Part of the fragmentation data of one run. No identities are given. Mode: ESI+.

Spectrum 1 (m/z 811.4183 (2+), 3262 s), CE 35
666.2067=11.07
680.2098=46.36
680.9163=13.66
722.8480=13.95
736.3389=12.08
737.0121=100.00
788.8145=18.33
794.1099=8.48
1164.4343=7.78
1165.4771=18.25

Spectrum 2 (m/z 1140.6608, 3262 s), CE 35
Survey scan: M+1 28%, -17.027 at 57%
1081.5608=57.71
1082.5582=100.00
1121.6367=20.36
1122.5988=40.11

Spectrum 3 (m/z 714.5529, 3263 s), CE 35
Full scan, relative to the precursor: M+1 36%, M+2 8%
365.0880=4.12
516.5558=6.02
534.3080=31.42
672.1663=6.26
696.3286=100.00

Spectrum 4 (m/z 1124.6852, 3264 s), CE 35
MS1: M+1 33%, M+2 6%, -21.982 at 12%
995.5948=6.55
1038.6113=4.04
1065.7246=19.74
1066.6123=100.00
1106.6390=27.03

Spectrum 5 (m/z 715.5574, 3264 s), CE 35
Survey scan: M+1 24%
535.4448=19.09
536.7842=6.60
575.4376=4.77
697.3800=100.00
699.3162=4.46

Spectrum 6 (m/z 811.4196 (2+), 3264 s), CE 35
666.2702=14.89
680.1811=42.02
681.0171=15.44
722.7384=8.14
728.2041=5.83
736.8942=100.00
788.4629=17.55
793.6581=9.89
1164.5590=8.61
1165.5083=15.10

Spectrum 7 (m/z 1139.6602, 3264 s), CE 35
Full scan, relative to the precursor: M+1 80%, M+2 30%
1010.5173=4.97
1081.5051=100.00
1121.5782=40.60

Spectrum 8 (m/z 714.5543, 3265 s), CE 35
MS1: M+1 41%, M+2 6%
511.3790=5.44
534.2060=20.75
667.6940=4.53
671.3222=4.68
696.3051=100.00

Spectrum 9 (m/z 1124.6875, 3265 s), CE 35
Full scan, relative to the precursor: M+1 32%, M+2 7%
995.5852=6.93
1065.7554=15.93
1066.6071=100.00
1067.5256=4.21
1096.5497=5.07
1106.5170=28.74

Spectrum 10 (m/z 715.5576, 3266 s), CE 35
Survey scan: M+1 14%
392.7266=10.38
459.2350=6.84
534.2556=16.27
535.2561=23.45
553.1875=8.74
558.9932=14.67
568.0953=6.10
645.1039=6.66
696.9521=100.00
697.5750=85.89

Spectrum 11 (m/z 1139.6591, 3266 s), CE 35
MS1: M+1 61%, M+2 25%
1010.4539=4.75
1081.5608=100.00
1121.5924=41.11

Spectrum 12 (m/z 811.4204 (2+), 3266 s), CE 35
666.5138=14.12
680.3920=67.58
722.8439=13.39
736.7520=100.00
737.4726=36.69
788.5334=29.22
793.6826=12.52
1066.4791=10.17
1164.4639=9.24
1165.5519=22.57

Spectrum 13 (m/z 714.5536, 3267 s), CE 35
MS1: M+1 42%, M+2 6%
487.8085=4.35
534.4268=21.67
549.0308=4.21
549.8647=8.76
573.5289=4.68
695.8075=10.98
696.4380=100.00

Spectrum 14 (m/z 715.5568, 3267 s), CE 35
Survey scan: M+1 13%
379.7837=6.57
534.2346=13.20
535.2614=19.02
549.8525=6.49
554.5436=8.89
696.2300=22.39
697.2471=100.00
698.2720=9.56
699.3696=6.22
706.8171=6.41

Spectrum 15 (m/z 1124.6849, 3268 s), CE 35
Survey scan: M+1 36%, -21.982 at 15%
995.6520=6.06
1038.6057=4.69
1065.7991=22.86
1066.6555=100.00
1067.5842=4.46
1106.0006=5.37
1106.6816=21.92

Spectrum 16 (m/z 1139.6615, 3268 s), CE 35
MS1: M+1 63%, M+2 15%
1010.5264=4.27
1081.5562=100.00
1121.5820=37.79

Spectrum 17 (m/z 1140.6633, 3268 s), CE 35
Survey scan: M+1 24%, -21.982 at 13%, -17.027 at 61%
1011.5203=4.08
1081.5269=61.72
1082.5602=100.00
1121.5994=21.51
1122.6002=39.48

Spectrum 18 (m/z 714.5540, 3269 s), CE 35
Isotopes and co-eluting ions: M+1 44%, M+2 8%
534.3022=18.32
696.3730=100.00

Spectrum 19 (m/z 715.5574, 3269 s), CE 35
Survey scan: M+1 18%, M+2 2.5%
263.3057=4.11
393.0811=5.12
534.2601=10.57
535.2805=21.11
552.2198=4.33
553.6091=6.51
696.5535=27.88
697.3110=100.00
705.6871=8.20

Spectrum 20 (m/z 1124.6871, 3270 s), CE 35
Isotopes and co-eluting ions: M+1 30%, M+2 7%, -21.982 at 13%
995.5659=6.93
1066.4972=100.00
1106.6052=23.28

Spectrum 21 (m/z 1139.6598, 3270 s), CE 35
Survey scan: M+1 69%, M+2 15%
1081.5670=100.00
1121.5688=38.53

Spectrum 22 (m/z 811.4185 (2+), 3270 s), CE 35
666.3019=13.60
680.0048=19.21
680.6367=42.58
722.7239=11.29
736.7819=100.00
737.4451=30.83
788.5294=22.78
1066.5144=9.55
1164.5538=9.23
1165.5676=17.71

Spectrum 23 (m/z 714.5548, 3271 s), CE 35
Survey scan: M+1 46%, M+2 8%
534.2819=19.03
696.2576=100.00

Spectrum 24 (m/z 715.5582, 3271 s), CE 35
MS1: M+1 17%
358.2452=5.83
517.5566=4.62
534.5539=13.95
535.3475=17.20
536.0097=4.45
672.9272=4.36
697.2769=100.00
706.4430=8.56

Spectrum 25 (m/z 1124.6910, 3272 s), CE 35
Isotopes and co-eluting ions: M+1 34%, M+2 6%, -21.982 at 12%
995.5879=5.61
1065.7151=20.32
1066.6194=100.00
1106.6373=26.00

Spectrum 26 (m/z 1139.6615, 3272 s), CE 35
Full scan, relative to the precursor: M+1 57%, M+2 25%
1010.4536=4.10
1081.5433=100.00
1121.5994=36.16

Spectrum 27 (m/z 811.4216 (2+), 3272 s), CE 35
666.2626=16.65
680.2216=49.71
680.9083=18.53
722.6880=9.91
736.8080=100.00
737.4724=37.40
788.4958=22.84
793.5726=10.66
1066.4653=10.75
1165.4590=17.94

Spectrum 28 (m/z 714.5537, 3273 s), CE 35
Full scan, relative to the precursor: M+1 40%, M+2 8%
534.3137=17.49
696.2798=100.00

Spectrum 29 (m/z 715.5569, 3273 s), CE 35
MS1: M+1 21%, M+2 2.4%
393.3911=4.99
427.2260=4.46
535.2479=16.71
553.4351=9.67
697.3235=100.00

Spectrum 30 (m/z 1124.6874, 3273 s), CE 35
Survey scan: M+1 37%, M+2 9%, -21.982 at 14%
995.5295=6.51
1065.7471=32.64
1066.6576=100.00
1096.4285=4.10
1105.6862=6.03
1106.6201=26.00

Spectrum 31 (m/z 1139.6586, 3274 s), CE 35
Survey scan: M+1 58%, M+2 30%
1081.5530=100.00
1121.5851=35.74

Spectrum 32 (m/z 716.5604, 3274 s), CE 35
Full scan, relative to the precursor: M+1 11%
435.0776=5.61
459.3237=4.07
503.3102=18.33
553.3986=4.57
575.4451=100.00
698.3276=8.41
699.3427=5.72

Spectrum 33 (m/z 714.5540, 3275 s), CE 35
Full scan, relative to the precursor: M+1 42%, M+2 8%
534.3475=19.56
696.4011=100.00

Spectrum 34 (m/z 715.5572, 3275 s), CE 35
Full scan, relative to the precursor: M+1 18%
394.3973=6.40
534.2072=6.06
535.5569=14.53
552.8571=9.88
617.4283=4.32
649.6219=5.77
668.6559=4.64
669.5678=4.07
697.3553=100.00
698.5484=5.02

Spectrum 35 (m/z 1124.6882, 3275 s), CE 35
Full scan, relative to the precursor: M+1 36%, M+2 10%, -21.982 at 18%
995.5640=7.64
1038.6105=4.54
1065.7598=18.47
1066.5970=100.00
1105.9785=5.45
1106.6355=25.98

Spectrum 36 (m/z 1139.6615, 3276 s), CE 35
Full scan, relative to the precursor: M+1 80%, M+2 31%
1081.5378=100.00
1121.5736=37.87

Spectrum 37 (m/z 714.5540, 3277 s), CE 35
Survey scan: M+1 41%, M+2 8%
516.3949=4.41
534.4394=30.62
696.3535=100.00

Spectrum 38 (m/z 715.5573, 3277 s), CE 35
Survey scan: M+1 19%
513.0324=4.48
535.4960=28.25
669.2131=6.35
679.4365=4.71
697.4346=100.00
699.5718=4.20
706.6989=7.27

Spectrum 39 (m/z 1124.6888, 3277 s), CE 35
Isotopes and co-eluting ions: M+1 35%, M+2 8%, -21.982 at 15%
995.5315=7.02
1065.7124=29.79
1066.5958=100.00
1105.7375=5.72
1106.6174=26.27

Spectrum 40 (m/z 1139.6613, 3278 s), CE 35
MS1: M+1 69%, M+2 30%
1081.5931=100.00
1121.5886=42.09

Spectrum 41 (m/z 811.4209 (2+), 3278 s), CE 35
666.1725=13.01
679.9992=18.75
680.6036=47.63
736.7817=100.00
737.4910=34.30
788.3458=16.03
793.5408=10.84
1066.5243=10.78
1164.7747=11.35
1165.5913=19.69

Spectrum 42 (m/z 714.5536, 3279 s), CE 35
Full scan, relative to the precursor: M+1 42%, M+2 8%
516.6169=5.33
534.2966=36.62
551.9301=5.14
696.3250=100.00

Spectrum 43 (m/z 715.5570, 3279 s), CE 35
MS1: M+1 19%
394.3972=6.93
520.5410=4.41
527.4899=6.54
535.1133=22.78
610.6627=5.64
674.0551=6.15
697.3947=100.00

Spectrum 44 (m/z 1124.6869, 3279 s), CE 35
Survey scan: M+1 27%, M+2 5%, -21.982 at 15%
995.5505=8.49
1065.5670=27.27
1066.5559=100.00
1067.6965=4.02
1096.6638=4.03
1105.5721=5.38
1106.6097=25.59

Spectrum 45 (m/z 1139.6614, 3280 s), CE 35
1010.5562=4.49
1081.5140=100.00
1082.6373=4.34
1121.5886=40.84

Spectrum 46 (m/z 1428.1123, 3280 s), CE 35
1103.9320=100.00

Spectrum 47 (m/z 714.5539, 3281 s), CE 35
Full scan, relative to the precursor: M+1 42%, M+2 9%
534.4474=40.38
552.1196=4.64
695.8511=9.84
696.4891=100.00

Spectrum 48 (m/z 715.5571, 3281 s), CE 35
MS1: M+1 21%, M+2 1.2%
394.3809=6.80
405.1371=4.39
503.0809=4.82
534.4897=20.78
535.3924=36.82
577.8663=10.42
684.8527=8.17
694.8893=10.21
696.7488=21.86
697.4456=100.00

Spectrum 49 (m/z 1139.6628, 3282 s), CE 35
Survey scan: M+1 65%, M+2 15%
1010.4346=4.65
1081.5240=100.00
1121.6072=38.92

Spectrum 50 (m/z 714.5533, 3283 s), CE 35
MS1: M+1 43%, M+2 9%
534.4171=29.22
696.3807=100.00

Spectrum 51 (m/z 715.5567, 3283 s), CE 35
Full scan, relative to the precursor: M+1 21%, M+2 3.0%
534.4633=4.15
535.3853=15.06
538.4708=9.68
549.7645=7.39
572.3481=7.56
602.4311=9.17
697.4252=100.00

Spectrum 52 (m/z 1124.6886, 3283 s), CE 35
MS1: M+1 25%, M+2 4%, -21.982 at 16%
995.5452=8.83
1038.6367=4.48
1065.9852=36.84
1066.6636=100.00
1067.5885=4.23
1096.5818=4.23
1106.0469=5.73
1106.6633=27.42

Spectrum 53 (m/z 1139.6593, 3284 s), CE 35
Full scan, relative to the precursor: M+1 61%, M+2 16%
1081.5867=100.00
1121.5487=41.63

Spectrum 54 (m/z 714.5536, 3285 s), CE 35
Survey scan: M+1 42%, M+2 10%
533.9784=11.55
534.5874=16.67
696.4041=100.00

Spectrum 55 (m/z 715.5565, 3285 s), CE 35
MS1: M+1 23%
535.4690=20.85
697.3973=100.00
698.7634=5.87

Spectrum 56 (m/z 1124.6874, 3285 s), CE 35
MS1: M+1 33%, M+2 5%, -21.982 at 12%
995.5795=7.37
1038.6432=4.35
1065.7361=22.08
1066.6038=100.00
1067.6545=6.77
1096.6329=4.34
1106.6306=24.63

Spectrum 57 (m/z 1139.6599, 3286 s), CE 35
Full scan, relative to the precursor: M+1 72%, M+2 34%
1081.5154=100.00
1121.5983=37.65

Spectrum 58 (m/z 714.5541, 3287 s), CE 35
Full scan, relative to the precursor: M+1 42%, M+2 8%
534.3022=30.62
696.2690=100.00

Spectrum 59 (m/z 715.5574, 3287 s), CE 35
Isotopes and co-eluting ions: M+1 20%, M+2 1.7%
517.4524=7.54
535.3047=5.89
552.9717=8.20
668.2707=4.17
669.4169=7.14
697.4060=100.00
706.1738=6.27

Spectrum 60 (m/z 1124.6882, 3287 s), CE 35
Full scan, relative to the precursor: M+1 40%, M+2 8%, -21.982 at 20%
995.5942=6.76
1065.7635=39.94
1066.6392=100.00
1096.6184=4.20
1105.7788=9.53
1106.6254=24.12

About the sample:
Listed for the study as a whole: Solanum lycopersicum, Solanum peruvianum, Solanum pennellii, Solanum galapagense
MS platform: LTQ-FT (Thermo Fisher Scientific)
Sample: cultivar: LA0372; organism: Solanum peruvianum; tissue: fruit
Study: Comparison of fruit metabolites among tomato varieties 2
